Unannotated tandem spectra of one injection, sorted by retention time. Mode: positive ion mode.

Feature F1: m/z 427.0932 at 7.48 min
> 130.0524 248;
> 136.0674 248;
> 147.0737 331;
> 171.0752 561;
> 200.9370 999;
> 203.0500 887;
> 249.0459 414;
> 306.0799 524;
> 324.0696 414;
> 347.0192 331

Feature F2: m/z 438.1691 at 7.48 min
> 60.0404 250;
> 84.0469 749;
> 126.0517 999;
> 133.0907 500;
> 144.0592 500;
> 168.0596 500;
> 186.0700 500;
> 204.0786 500;
> 235.0898 500;
> 438.1648 500

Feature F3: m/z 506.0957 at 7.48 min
> 110.0716 55;
> 152.0295 55;
> 201.0845 55;
> 221.0700 55;
> 286.1360 55;
> 296.0759 55;
> 346.0409 55;
> 362.0551 111;
> 403.0757 166;
> 506.1007 999

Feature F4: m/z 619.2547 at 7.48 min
> 70.0681 250;
> 72.0796 125;
> 233.1118 125;
> 304.1236 125;
> 316.1151 779;
> 363.1147 125;
> 369.1349 125;
> 375.1964 125;
> 387.1413 999;
> 486.2070 250

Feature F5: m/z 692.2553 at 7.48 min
> 70.0657 90;
> 86.0947 45;
> 226.1319 45;
> 369.0377 45;
> 387.1330 45;
> 540.9884 45;
> 546.1878 45;
> 690.1050 45;
> 692.2514 999

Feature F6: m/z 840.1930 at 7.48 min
> 441.2234 48;
> 692.2219 48;
> 692.2958 48;
> 711.1495 194;
> 762.2468 48;
> 796.1831 97;
> 796.2267 48;
> 840.2008 999

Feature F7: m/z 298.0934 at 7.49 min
> 74.0216 328;
> 76.0225 197;
> 84.0417 197;
> 85.0379 197;
> 112.0426 263;
> 122.0281 419;
> 130.0492 555;
> 131.0366 197;
> 131.0446 391;
> 177.0315 999

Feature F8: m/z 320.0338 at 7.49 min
> 74.0240 500;
> 98.0178 500;
> 100.0735 500;
> 122.0188 500;
> 131.0849 500;
> 201.0306 500;
> 275.0146 999

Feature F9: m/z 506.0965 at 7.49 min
> 153.0291 48;
> 185.0917 48;
> 201.0326 48;
> 201.0784 48;
> 296.0879 96;
> 362.0416 96;
> 403.0417 96;
> 403.0755 143;
> 449.0858 143;
> 506.1005 999

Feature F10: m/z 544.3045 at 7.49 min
> 129.0990 318;
> 136.0624 238;
> 218.1503 571;
> 256.1342 159;
> 297.1794 159;
> 297.1964 318;
> 386.2347 551;
> 473.2556 159;
> 526.3124 238;
> 544.3074 999

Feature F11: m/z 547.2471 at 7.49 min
> 70.0645 999;
> 112.0887 500;
> 120.0739 500;
> 300.1714 500;
> 355.1073 500;
> 529.2050 500

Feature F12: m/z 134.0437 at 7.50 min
> 74.0252 999

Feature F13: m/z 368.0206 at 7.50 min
> 70.0645 333;
> 110.0671 999;
> 124.9419 666;
> 134.0294 333;
> 138.0646 666;
> 142.9431 999;
> 156.0758 999;
> 253.0847 666;
> 256.9827 999;
> 266.0838 666

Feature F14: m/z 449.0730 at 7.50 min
> 70.0621 500;
> 72.0808 500;
> 97.0269 500;
> 112.0485 999;
> 113.0429 500;
> 199.0054 500;
> 201.0326 500;
> 232.9894 500;
> 233.0130 500;
> 256.9872 500

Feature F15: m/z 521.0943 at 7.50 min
> 70.0621 314;
> 214.0109 157;
> 232.9958 157;
> 247.9913 157;
> 260.0736 157;
> 279.0469 314;
> 279.0633 314;
> 362.0496 314;
> 392.0560 999;
> 503.0576 314

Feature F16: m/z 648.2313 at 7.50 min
> 44.0484 48;
> 70.0621 96;
> 112.0500 241;
> 113.0459 48;
> 231.0501 48;
> 324.0517 193;
> 324.0720 96;
> 325.0415 96;
> 325.0745 96;
> 648.2266 999

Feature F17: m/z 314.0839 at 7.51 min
> 124.0780 500;
> 171.0937 500;
> 198.0711 500;
> 226.0580 999;
> 296.0809 999

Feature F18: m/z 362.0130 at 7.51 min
> 71.0703 333;
> 72.0558 666;
> 86.0973 666;
> 129.1055 666;
> 134.9861 666;
> 149.9989 999;
> 150.0143 666;
> 150.0780 666;
> 183.1147 666;
> 212.0667 666

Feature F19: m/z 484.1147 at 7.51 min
> 130.0557 224;
> 149.0401 198;
> 171.0753 602;
> 177.0354 413;
> 203.0501 840;
> 205.0594 225;
> 235.0145 471;
> 306.0726 999;
> 381.0935 445;
> 484.1180 448

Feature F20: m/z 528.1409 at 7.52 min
> 171.0679 264;
> 177.0354 396;
> 203.0401 396;
> 211.0243 264;
> 235.0188 264;
> 247.0740 396;
> 332.1000 396;
> 350.1151 396;
> 381.0826 999;
> 381.0990 833

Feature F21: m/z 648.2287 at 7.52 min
> 112.0501 999;
> 113.0445 200;
> 113.0534 399;
> 324.0545 599;
> 325.0520 599;
> 348.0620 200;
> 412.1544 200;
> 502.1696 399;
> 502.1980 200;
> 646.6218 200

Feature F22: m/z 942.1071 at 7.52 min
> 136.0642 999;
> 227.0691 137;
> 307.0248 137;
> 330.0621 565;
> 613.0269 340;
> 613.0756 443;
> 692.9988 205;
> 789.0347 340;
> 807.0250 273;
> 807.0609 205

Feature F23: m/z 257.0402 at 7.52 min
> 67.0512 500;
> 81.0392 500;
> 84.0882 999;
> 90.0601 999;
> 98.9843 500;
> 99.0459 500;
> 110.0658 500;
> 111.0468 999;
> 114.0627 500;
> 114.0807 500

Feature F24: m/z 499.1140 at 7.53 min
> 177.0298 487;
> 192.0305 999;
> 194.0552 592;
> 211.0161 319;
> 231.0354 464;
> 267.0500 389;
> 277.0367 319;
> 298.0451 319;
> 370.0671 652;
> 424.0758 318

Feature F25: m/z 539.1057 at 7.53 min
> 136.0609 132;
> 144.0694 66;
> 185.0862 66;
> 187.0970 66;
> 231.9911 132;
> 401.0556 132;
> 419.0584 659;
> 419.0814 999;
> 431.0843 132;
> 539.1011 359

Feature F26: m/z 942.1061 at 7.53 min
> 136.0625 114;
> 330.0519 110;
> 330.0724 42;
> 556.1312 17;
> 613.0617 60;
> 789.0466 34;
> 789.1018 22;
> 807.0529 31;
> 924.1057 28;
> 942.1040 999

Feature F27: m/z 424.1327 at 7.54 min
> 90.0508 74;
> 91.0577 137;
> 97.0284 235;
> 114.0627 200;
> 115.0524 49;
> 115.0660 123;
> 174.0769 74;
> 194.0298 74;
> 212.0401 999;
> 213.0481 717

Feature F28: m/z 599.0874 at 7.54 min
> 86.0622 999;
> 185.0939 500;
> 186.0740 500;
> 212.0504 500;
> 426.9891 500;
> 427.0182 999;
> 517.3091 500;
> 560.7971 500;
> 581.1918 500

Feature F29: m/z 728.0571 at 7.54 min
> 112.0487 677;
> 324.0622 999;
> 324.0850 169;
> 426.9717 169;
> 517.1494 338;
> 711.0264 169

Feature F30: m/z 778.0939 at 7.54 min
> 132.0763 40;
> 194.0337 40;
> 212.0442 999;
> 374.0924 40;
> 616.0333 99

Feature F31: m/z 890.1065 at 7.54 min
> 112.0531 200;
> 212.0442 400;
> 324.0546 999;
> 324.0875 400;
> 426.9746 200;
> 426.9920 400;
> 589.0642 400;
> 728.0335 599;
> 728.0563 999;
> 728.0942 599

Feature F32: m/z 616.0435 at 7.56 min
> 90.0534 33;
> 114.0656 48;
> 212.0419 999

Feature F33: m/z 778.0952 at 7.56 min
> 114.0686 50;
> 212.0419 999;
> 374.0947 30;
> 616.0466 87

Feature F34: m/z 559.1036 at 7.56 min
> 136.0608 478;
> 180.0866 37;
> 348.0695 999

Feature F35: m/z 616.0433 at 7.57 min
> 90.0534 32;
> 114.0671 32;
> 212.0419 999

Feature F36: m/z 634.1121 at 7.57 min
> 132.0713 45;
> 212.0460 999;
> 405.0613 34;
> 423.0950 151

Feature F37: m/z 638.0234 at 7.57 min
> 132.0713 50;
> 132.0826 50;
> 136.0526 50;
> 200.9250 50;
> 212.0358 50;
> 216.0158 277;
> 216.0323 50;
> 234.0244 125;
> 347.0321 75;
> 426.9944 999

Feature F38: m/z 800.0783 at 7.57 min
> 132.0746 69;
> 154.0547 69;
> 212.0481 69;
> 216.0158 103;
> 234.0201 103;
> 396.0813 171;
> 426.9944 999;
> 589.0226 255;
> 589.0636 137;
> 638.0062 326

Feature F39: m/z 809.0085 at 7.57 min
> 97.0311 381;
> 274.9704 139;
> 292.9793 173;
> 293.0057 72;
> 307.0294 120;
> 405.0076 999;
> 484.9651 263;
> 501.0142 72;
> 501.0425 72;
> 711.0219 120

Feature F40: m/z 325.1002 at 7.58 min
> 44.0494 48;
> 90.0548 350;
> 97.0284 505;
> 113.0310 36;
> 114.0657 384;
> 132.0763 999;
> 195.0175 36;
> 212.0441 108

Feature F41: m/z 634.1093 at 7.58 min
> 132.0779 72;
> 212.0441 999;
> 423.0895 177

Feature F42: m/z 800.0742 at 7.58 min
> 132.0779 85;
> 154.0583 57;
> 212.0462 141;
> 212.0585 85;
> 216.0159 113;
> 396.0620 147;
> 426.9832 999;
> 589.0402 162;
> 619.9946 113;
> 638.0352 382

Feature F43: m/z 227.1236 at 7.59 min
> 44.0466 338;
> 87.0531 226;
> 90.0574 564;
> 97.0229 226;
> 113.0280 338;
> 114.0687 999;
> 122.9925 226;
> 123.9779 564;
> 123.9841 451;
> 167.0484 226

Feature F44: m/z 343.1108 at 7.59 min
> 44.0513 33;
> 72.0784 31;
> 90.0561 208;
> 132.0779 999

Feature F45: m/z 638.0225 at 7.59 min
> 132.0731 55;
> 136.0478 73;
> 216.0056 194;
> 234.0246 92;
> 249.0437 55;
> 296.9471 37;
> 329.0111 92;
> 383.9931 55;
> 425.6717 55;
> 426.9832 999

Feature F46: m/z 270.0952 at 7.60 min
> 42.0333 57;
> 44.0513 38;
> 59.0623 999;
> 90.0521 57;
> 114.0612 38;
> 195.0117 38;
> 212.0381 57

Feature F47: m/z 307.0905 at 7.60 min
> 97.0284 730;
> 112.0234 365;
> 114.0612 912;
> 140.0150 730;
> 144.0087 365;
> 186.0203 999;
> 186.0337 365;
> 197.0401 547;
> 215.0505 365;
> 243.0397 912

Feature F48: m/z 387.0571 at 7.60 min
> 70.0634 161;
> 114.0627 807;
> 114.0687 161;
> 175.0777 161;
> 175.1111 323;
> 175.1242 161;
> 184.0629 161;
> 184.0801 161;
> 254.1592 161;
> 272.1746 999

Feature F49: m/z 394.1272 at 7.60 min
> 56.0519 999;
> 89.0534 333;
> 130.0493 666;
> 130.0589 333;
> 134.0181 666;
> 136.0413 666;
> 154.0531 333;
> 160.0403 666;
> 175.1186 333;
> 182.0931 333

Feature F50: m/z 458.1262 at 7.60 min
> 70.0634 57;
> 90.0508 57;
> 114.0642 114;
> 129.1071 57;
> 136.0626 404;
> 180.0943 228;
> 212.0462 481;
> 230.0582 114;
> 247.0917 999;
> 247.1005 706

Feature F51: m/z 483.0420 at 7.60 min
> 114.0717 999;
> 132.0779 377;
> 136.0642 814;
> 212.0442 379;
> 254.0024 879;
> 272.0077 427;
> 288.0457 205;
> 306.0407 205;
> 306.0677 205;
> 333.9669 273

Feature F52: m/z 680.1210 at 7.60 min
> 123.0580 250;
> 136.0609 250;
> 274.9520 250;
> 340.0601 500;
> 348.0961 250;
> 406.0041 500;
> 429.0183 250;
> 469.0986 999;
> 540.0446 250;
> 663.0839 250

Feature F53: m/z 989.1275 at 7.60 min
> 212.0360 301;
> 343.1143 130;
> 405.0702 115;
> 423.0838 999;
> 585.1248 234;
> 616.0437 499;
> 778.1075 73;
> 827.0357 73;
> 827.0721 204;
> 827.1125 162

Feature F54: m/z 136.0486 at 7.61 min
> 119.0369 999

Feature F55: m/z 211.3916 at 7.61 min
> 43.0295 314;
> 44.0494 999;
> 87.0571 471;
> 90.0521 471;
> 114.0627 471;
> 122.9925 314;
> 123.9794 629

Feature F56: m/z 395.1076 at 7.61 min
> 86.1013 101;
> 114.0672 35;
> 124.9938 52;
> 132.0763 52;
> 184.0782 999

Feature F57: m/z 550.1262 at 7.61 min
> 177.0224 999;
> 211.0693 250;
> 231.0290 250;
> 231.0440 500;
> 235.0210 250;
> 243.0419 375;
> 245.0571 250;
> 271.0190 250;
> 421.0889 966;
> 475.1135 375

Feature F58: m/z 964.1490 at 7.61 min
> 212.0503 102;
> 306.0432 102;
> 330.0596 102;
> 426.9949 102;
> 560.0784 102;
> 617.0870 204;
> 635.1068 999;
> 829.0171 102;
> 853.1343 204;
> 946.1499 204

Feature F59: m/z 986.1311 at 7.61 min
> 423.0867 102;
> 657.0764 509;
> 657.1196 102;
> 851.0833 102;
> 864.9671 102;
> 964.1293 102;
> 986.1176 999;
> 986.1397 408

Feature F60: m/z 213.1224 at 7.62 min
> 43.0285 92;
> 44.0513 743;
> 45.0549 668;
> 88.0550 92;
> 90.0574 363;
> 91.0563 576;
> 115.0704 490;
> 122.9987 381;
> 123.9825 999;
> 124.9875 247

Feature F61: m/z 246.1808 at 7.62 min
> 60.0840 749;
> 69.0660 250;
> 70.0610 250;
> 84.0804 999;
> 86.0934 250;
> 102.0982 250;
> 112.0531 250;
> 130.0829 749;
> 130.0942 749;
> 246.1824 500

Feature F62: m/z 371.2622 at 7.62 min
> 73.0384 55;
> 84.0779 166;
> 129.0560 111;
> 136.0576 111;
> 197.1643 999;
> 211.1447 111;
> 225.1546 166;
> 243.1645 111;
> 243.1776 111;
> 371.2575 721

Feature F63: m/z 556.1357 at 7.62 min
> 70.0634 333;
> 184.0648 666;
> 197.1643 333;
> 211.0182 333;
> 212.0319 333;
> 235.0188 333;
> 271.0883 666;
> 406.0691 666;
> 481.1204 666;
> 556.1345 999

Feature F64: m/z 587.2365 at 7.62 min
> 70.0587 333;
> 97.0229 333;
> 98.0276 333;
> 98.0359 666;
> 168.0615 333;
> 186.0682 333;
> 204.0786 999;
> 212.0441 999;
> 214.0398 333;
> 342.1284 333

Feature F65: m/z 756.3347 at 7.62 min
> 70.0657 500;
> 274.9729 500;
> 404.9937 500;
> 405.0107 500;
> 456.2016 500;
> 572.1917 999;
> 572.2354 500;
> 577.0221 999;
> 589.2721 999;
> 643.2422 500

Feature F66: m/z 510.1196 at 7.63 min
> 90.0494 81;
> 114.0642 81;
> 115.0508 81;
> 122.9956 81;
> 129.0975 81;
> 136.0609 244;
> 195.0155 81;
> 212.0462 999;
> 348.0515 163;
> 348.0672 244

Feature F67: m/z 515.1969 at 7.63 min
> 180.0867 999;
> 212.0339 42;
> 311.1381 42

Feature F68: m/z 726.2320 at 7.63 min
> 70.0646 125;
> 120.0801 125;
> 180.0829 999;
> 180.1056 125;
> 515.1857 125;
> 515.2144 125

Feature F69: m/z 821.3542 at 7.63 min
> 543.2363 999;
> 611.0279 999;
> 614.2382 999;
> 614.2661 999;
> 614.2834 500;
> 652.7465 500;
> 686.3229 500;
> 728.2532 500

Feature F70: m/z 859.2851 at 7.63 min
> 568.1585 273;
> 568.1954 455;
> 568.2222 182;
> 827.1527 91;
> 859.2895 999

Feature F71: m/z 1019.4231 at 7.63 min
> 886.3693 165;
> 1019.4100 999

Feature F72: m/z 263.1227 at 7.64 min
> 70.0622 999;
> 86.0986 82;
> 87.0963 41;
> 90.0520 164;
> 116.0674 254;
> 132.0762 297;
> 154.0879 41;
> 184.9656 82;
> 185.9607 82;
> 185.9722 82

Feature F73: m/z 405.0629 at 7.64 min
> 97.0269 999;
> 114.0641 72

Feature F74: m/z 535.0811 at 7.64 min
> 112.0441 334;
> 132.0681 111;
> 216.0096 557;
> 226.0748 991;
> 228.0971 223;
> 234.0180 223;
> 234.0330 223;
> 306.0355 223;
> 324.0366 999;
> 437.1387 223

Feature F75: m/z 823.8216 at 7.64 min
> 190.0764 500;
> 458.1663 500;
> 472.1588 500;
> 494.1402 500;
> 543.2065 999;
> 612.0317 500;
> 613.0403 999;
> 614.2413 500;
> 636.1903 500;
> 636.2470 500

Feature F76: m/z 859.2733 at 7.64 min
> 535.0983 35;
> 568.1682 351;
> 859.2684 999

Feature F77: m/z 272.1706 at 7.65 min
> 70.0645 999;
> 84.0623 333;
> 116.0704 666;
> 130.0941 333;
> 140.0780 333;
> 165.9893 333;
> 167.9995 666

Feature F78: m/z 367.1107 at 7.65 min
> 83.0642 52;
> 95.0618 52;
> 110.0686 472;
> 142.0474 52;
> 156.0741 999;
> 168.0068 104;
> 184.0723 78;
> 208.0604 52;
> 212.0338 52;
> 212.0481 78

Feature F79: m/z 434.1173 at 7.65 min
> 84.0804 157;
> 110.0642 157;
> 112.0575 999;
> 114.0686 157;
> 129.0959 157;
> 132.0681 157;
> 152.0364 314;
> 212.0399 629;
> 223.0698 786;
> 223.1013 314

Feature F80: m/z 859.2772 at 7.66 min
> 72.0784 22;
> 568.1548 161;
> 568.1883 248;
> 568.2385 44;
> 815.2849 22;
> 836.9411 22;
> 856.5477 22;
> 856.5971 44;
> 856.6423 44;
> 859.2849 999

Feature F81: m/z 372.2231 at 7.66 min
> 70.0622 500;
> 84.0791 999;
> 84.0856 500;
> 129.1023 500;
> 147.0754 500;
> 184.0819 500;
> 197.1583 999;
> 198.1738 999;
> 244.1229 999;
> 244.1317 999

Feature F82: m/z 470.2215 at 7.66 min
> 46.0631 333;
> 60.0404 333;
> 177.0279 333;
> 201.0825 666;
> 201.0944 333;
> 232.0296 333;
> 239.1427 333;
> 240.0998 999;
> 335.1542 666;
> 353.1479 999

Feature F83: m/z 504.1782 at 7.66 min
> 147.0737 333;
> 245.0768 333;
> 260.2007 333;
> 289.0839 999;
> 289.1078 333;
> 358.1140 666;
> 389.1429 666;
> 486.1729 333

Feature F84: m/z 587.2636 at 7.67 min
> 129.0975 999;
> 342.1076 999;
> 366.1388 999;
> 373.1714 999;
> 379.0770 999;
> 441.1703 999

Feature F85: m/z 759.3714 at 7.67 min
> 337.0168 500;
> 759.3824 999

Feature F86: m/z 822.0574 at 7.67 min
> 448.9342 201;
> 448.9789 602;
> 448.9997 401;
> 528.9240 201;
> 610.9756 201;
> 611.0103 999;
> 641.9774 201;
> 659.9969 201

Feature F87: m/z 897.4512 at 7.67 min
> 324.0367 333;
> 564.0325 333;
> 564.0559 666;
> 614.2589 333;
> 685.2703 333;
> 685.2997 666;
> 798.3615 666;
> 798.3972 999;
> 798.4210 666

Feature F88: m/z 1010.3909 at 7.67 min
> 528.1971 500;
> 564.0626 500;
> 638.0420 500;
> 685.2776 500;
> 685.3071 500;
> 798.3932 500;
> 879.2794 500;
> 897.4019 500;
> 897.4860 999;
> 897.5113 999

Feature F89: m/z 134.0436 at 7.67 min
> 44.0494 500;
> 74.0216 999

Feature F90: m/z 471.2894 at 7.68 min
> 70.0622 68;
> 72.0808 999;
> 95.0289 68;
> 97.0297 136;
> 112.0530 340;
> 112.0620 136;
> 136.0559 272;
> 306.0356 136;
> 306.0528 204;
> 471.2861 614

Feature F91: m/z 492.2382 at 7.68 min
> 126.0549 167;
> 213.0889 167;
> 255.1165 167;
> 272.1374 681;
> 289.1651 251;
> 289.1819 418;
> 372.1893 999;
> 372.2192 332;
> 474.2223 251;
> 475.1775 167

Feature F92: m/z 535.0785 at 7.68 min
> 112.0426 57;
> 136.0477 283;
> 162.9689 57;
> 204.0766 57;
> 212.0400 113;
> 216.0117 334;
> 226.0685 728;
> 234.0181 113;
> 306.0454 170;
> 324.0417 999

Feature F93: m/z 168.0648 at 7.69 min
> 95.0590 999

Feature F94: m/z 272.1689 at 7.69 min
> 60.0567 143;
> 70.0633 999;
> 72.0760 143;
> 110.0686 285;
> 111.0749 143;
> 112.0872 143;
> 116.0689 143;
> 130.1021 143;
> 150.9848 143;
> 175.1184 428

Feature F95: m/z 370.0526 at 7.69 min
> 70.0598 250;
> 70.0680 500;
> 71.0667 250;
> 112.0307 250;
> 112.0813 250;
> 119.0076 250;
> 120.9624 250;
> 136.0509 250;
> 146.0206 999;
> 158.0464 500

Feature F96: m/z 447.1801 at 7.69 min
> 70.0621 149;
> 88.0365 149;
> 112.0485 149;
> 126.0564 149;
> 129.1070 149;
> 175.1147 298;
> 189.1302 298;
> 216.0178 298;
> 290.1384 999;
> 290.1623 446

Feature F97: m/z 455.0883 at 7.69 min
> 130.0540 749;
> 177.0353 999;
> 179.9848 500;
> 209.0040 500;
> 223.0320 500;
> 231.0395 500;
> 235.0315 500;
> 326.0456 749;
> 380.0515 500;
> 380.0624 500

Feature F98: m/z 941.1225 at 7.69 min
> 112.0530 48;
> 306.0502 72;
> 612.0665 227;
> 612.0942 212;
> 806.0705 144;
> 806.0944 95;
> 830.0645 72;
> 923.0970 72;
> 923.1355 72;
> 941.1201 999

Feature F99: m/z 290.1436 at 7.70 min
> 44.0475 999;
> 70.0621 999;
> 84.0791 999;
> 112.0813 666;
> 116.0734 999;
> 158.0553 999;
> 158.0941 666;
> 175.1128 666;
> 175.1277 999;
> 182.9567 666

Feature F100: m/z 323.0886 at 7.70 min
> 56.0456 200;
> 84.0378 200;
> 84.0469 599;
> 97.0256 200;
> 104.9979 999;
> 110.0716 200;
> 126.0454 200;
> 130.0508 200;
> 177.0110 400;
> 177.0259 599

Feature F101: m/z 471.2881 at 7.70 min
> 72.0784 999;
> 97.0256 126;
> 112.0515 913;
> 136.0641 873;
> 137.0691 168;
> 306.0478 210;
> 330.0619 126;
> 348.0591 168;
> 386.0249 168;
> 471.2950 209

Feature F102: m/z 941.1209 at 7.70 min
> 112.0500 43;
> 306.0527 43;
> 555.1138 43;
> 555.1337 43;
> 612.0630 205;
> 806.0625 133;
> 806.1024 131;
> 806.1263 71;
> 830.0969 71;
> 941.1157 999

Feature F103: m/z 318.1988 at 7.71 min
> 70.0610 333;
> 81.0265 333;
> 84.0392 333;
> 84.0779 999;
> 95.0591 333;
> 102.0556 666;
> 146.9920 999;
> 172.0988 666;
> 189.1478 666;
> 273.1608 666

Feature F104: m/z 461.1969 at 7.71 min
> 70.0599 84;
> 115.0886 84;
> 130.0910 84;
> 147.1146 84;
> 158.0607 84;
> 172.0582 84;
> 175.1130 336;
> 273.1166 168;
> 273.1329 252;
> 461.1946 999

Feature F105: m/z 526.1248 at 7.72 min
> 133.0811 266;
> 177.0317 266;
> 219.0252 398;
> 219.0419 398;
> 231.0440 398;
> 247.0343 999;
> 322.0492 398;
> 322.0744 398;
> 397.0723 398;
> 451.1016 664

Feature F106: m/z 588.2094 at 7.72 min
> 70.0681 500;
> 86.0960 500;
> 152.0504 500;
> 457.1326 500;
> 468.1738 999;
> 469.1198 500;
> 487.1776 999;
> 487.1962 999;
> 526.1840 500;
> 526.2324 999

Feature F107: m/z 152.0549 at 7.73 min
> 58.0697 999;
> 59.0709 999

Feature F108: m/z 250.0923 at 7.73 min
> 58.9932 500;
> 69.0368 500;
> 82.0454 500;
> 97.0242 999;
> 100.0230 999;
> 110.0731 999;
> 112.0203 999;
> 136.0609 999;
> 186.0145 999;
> 204.0464 999

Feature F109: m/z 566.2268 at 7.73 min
> 70.0610 333;
> 126.0533 666;
> 126.0644 333;
> 204.0806 666;
> 216.1026 666;
> 244.0944 999;
> 345.1344 999;
> 363.1415 999;
> 363.1736 666;
> 469.2596 666

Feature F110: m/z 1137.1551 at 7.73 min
> 272.1443 250;
> 272.1629 250;
> 568.3292 250;
> 588.1877 250;
> 588.2252 500;
> 1006.0566 250;
> 1133.8799 250;
> 1137.1520 999

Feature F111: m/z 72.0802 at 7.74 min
> 42.0315 999;
> 72.0796 999

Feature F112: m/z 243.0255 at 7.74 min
> 43.0212 500;
> 69.0356 250;
> 70.0669 500;
> 74.0180 250;
> 80.9722 250;
> 84.0766 500;
> 97.0284 500;
> 98.9787 999;
> 98.9829 749;
> 99.0431 500

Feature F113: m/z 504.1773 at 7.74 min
> 142.9433 250;
> 238.8756 250;
> 243.0856 250;
> 289.0840 500;
> 353.1243 250;
> 358.1009 250;
> 389.1486 999;
> 389.1846 250;
> 389.2262 250;
> 487.1404 500

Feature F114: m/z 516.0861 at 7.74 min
> 131.0496 500;
> 162.0196 500;
> 179.0398 749;
> 179.0567 500;
> 180.0943 500;
> 209.0022 500;
> 231.0418 749;
> 231.0546 500;
> 266.9903 500;
> 387.0613 999

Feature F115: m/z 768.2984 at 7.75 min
> 70.0610 88;
> 425.9878 88;
> 750.3254 176;
> 768.2958 999

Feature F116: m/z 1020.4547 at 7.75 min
> 686.2274 500;
> 824.4715 500;
> 1017.2980 999

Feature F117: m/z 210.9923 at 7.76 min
> 46.0631 999;
> 98.9787 999;
> 114.0567 999;
> 127.9505 999

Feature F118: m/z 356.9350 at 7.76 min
> 97.0326 500;
> 110.0658 500;
> 136.0642 999;
> 140.0798 500;
> 175.1167 500;
> 225.1230 500;
> 252.1402 500;
> 254.8945 500;
> 254.9124 999;
> 296.9012 500

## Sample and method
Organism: Homo sapiens
Acquired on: ABI Sciex 6600 TripleTOF
Study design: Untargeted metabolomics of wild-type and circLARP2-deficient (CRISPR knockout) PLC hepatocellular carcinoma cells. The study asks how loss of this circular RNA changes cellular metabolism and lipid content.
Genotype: circLARP2 knockout
Strain: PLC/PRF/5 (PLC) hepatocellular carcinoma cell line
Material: Cultured cells
This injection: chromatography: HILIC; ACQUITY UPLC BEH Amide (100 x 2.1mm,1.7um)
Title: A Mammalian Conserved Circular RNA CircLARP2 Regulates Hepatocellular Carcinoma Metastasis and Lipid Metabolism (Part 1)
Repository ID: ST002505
